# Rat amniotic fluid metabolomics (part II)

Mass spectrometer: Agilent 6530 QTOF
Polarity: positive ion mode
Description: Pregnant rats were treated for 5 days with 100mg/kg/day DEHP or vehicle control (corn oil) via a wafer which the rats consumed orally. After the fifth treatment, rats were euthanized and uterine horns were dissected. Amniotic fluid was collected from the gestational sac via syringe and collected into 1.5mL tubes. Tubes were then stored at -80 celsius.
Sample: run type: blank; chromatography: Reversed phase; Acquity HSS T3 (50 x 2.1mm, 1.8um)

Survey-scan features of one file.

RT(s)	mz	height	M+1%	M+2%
1575	182.986	3.7e3	-	-
1576	98.957	5.4e3	-	-
1576	304.290	4.8e3	40	-
1576	551.637	6.4e3	-	-
1576	614.728	5.0e3	-	-
1576	735.769	4.6e3	57	30
1576	138.976	4.3e3	-	-
1577	832.896	9.2e3	-	-
1578	922.280	5.4e3	-	-
1579	774.852	4.8e3	55	24
1579	796.843	1.2e4	57	25
1579	862.871	5.6e3	63	-
1579	825.881	4.7e3	-	-
1580	806.860	7.8e3	87	-
1580	877.892	5.0e3	-	-
1580	867.863	4.7e3	72	71
1580	846.876	1.5e4	58	-
1580	871.873	6.5e3	-	-
1580	442.908	5.4e3	63	-
1580	868.860	4.2e3	80	-
1580	840.880	4.0e3	55	-
1580	883.852	3.7e3	54	-
1581	422.389	5.0e3	56	-
1581	780.790	4.9e3	-	-
1581	882.849	3.7e3	-	-
1581	414.402	8.0e3	-	-
1581	455.389	5.2e3	23	-
1581	844.860	4.8e3	59	-
1582	642.743	1.1e4	47	-
1582	822.878	4.2e3	-	-
1584	455.291	3.8e3	-	-
1586	853.639	3.7e3	88	-
1586	819.649	1.2e4	109	-
1587	436.305	1.1e4	46	-
1587	841.641	5.6e3	77	-
1587	887.611	4.5e3	-	-
1587	435.306	2.0e4	58	-
1587	897.636	1.4e4	56	20
1587	866.647	7.3e3	110	-
1587	428.317	3.6e3	45	-
1588	908.607	6.5e3	88	43
1588	436.805	5.7e3	51	-
1588	834.317	3.8e3	148	-
1588	851.644	4.0e3	-	-
1589	468.295	6.5e3	63	-
1590	895.629	3.7e3	-	-
1591	870.635	9.0e3	67	59
1592	668.593	2.5e4	47	12
1592	919.734	1.2e4	61	23
1592	723.579	6.6e3	93	-
1593	633.488	6.2e3	41	-
1593	669.454	4.6e3	48	40
1594	612.558	1.7e4	45	-
1594	679.485	1.1e4	44	-
1594	626.572	8.1e3	49	-
1594	651.451	4.9e3	44	50
1594	339.290	4.5e3	27	-
1594	615.004	4.3e3	-	-
1594	317.243	2.4e4	44	-
1594	640.588	1.7e4	43	13
1594	614.520	5.1e3	-	-
1594	313.274	4.6e3	26	-
1595	675.467	3.7e3	-	-
1596	127.957	7.9e3	-	-
1596	703.568	3.6e3	59	-
1597	655.527	3.6e3	44	-
1597	668.555	6.3e3	-	-
1598	741.599	8.7e3	50	-
1598	903.738	7.8e3	64	-
1598	893.712	4.3e3	-	-
1599	145.955	2.2e4	-	-
1599	667.528	1.3e4	-	-
1599	918.723	4.3e3	-	-
1599	941.719	3.8e3	62	-
1599	186.982	2.2e4	-	-
1599	824.656	1.2e4	63	-
1599	431.804	6.4e3	57	-
1599	896.644	5.4e3	-	-
1599	816.653	5.1e3	56	-
1599	721.576	4.9e3	56	-
1599	725.550	4.1e3	-	-
1600	185.990	4.5e3	-	-
1600	99.970	2.2e4	-	-
1600	101.965	8.9e3	-	-
1600	839.642	4.9e3	38	-
1602	838.645	1.1e4	-	-
1602	893.652	5.4e3	-	-
1602	897.640	8.8e3	59	27
1603	436.305	6.4e3	52	-
1603	435.306	1.2e4	58	-
1603	832.651	9.3e3	109	-
1603	908.609	4.5e3	-	-
1603	866.648	3.6e3	82	-
1604	895.642	3.9e3	-	-
1605	823.661	1.1e4	-	-
1605	894.649	3.9e3	-	-
1606	822.634	4.9e3	-	-
1606	420.318	4.1e3	-	-
1607	917.720	8.0e3	67	-
1607	188.977	4.4e3	-	-
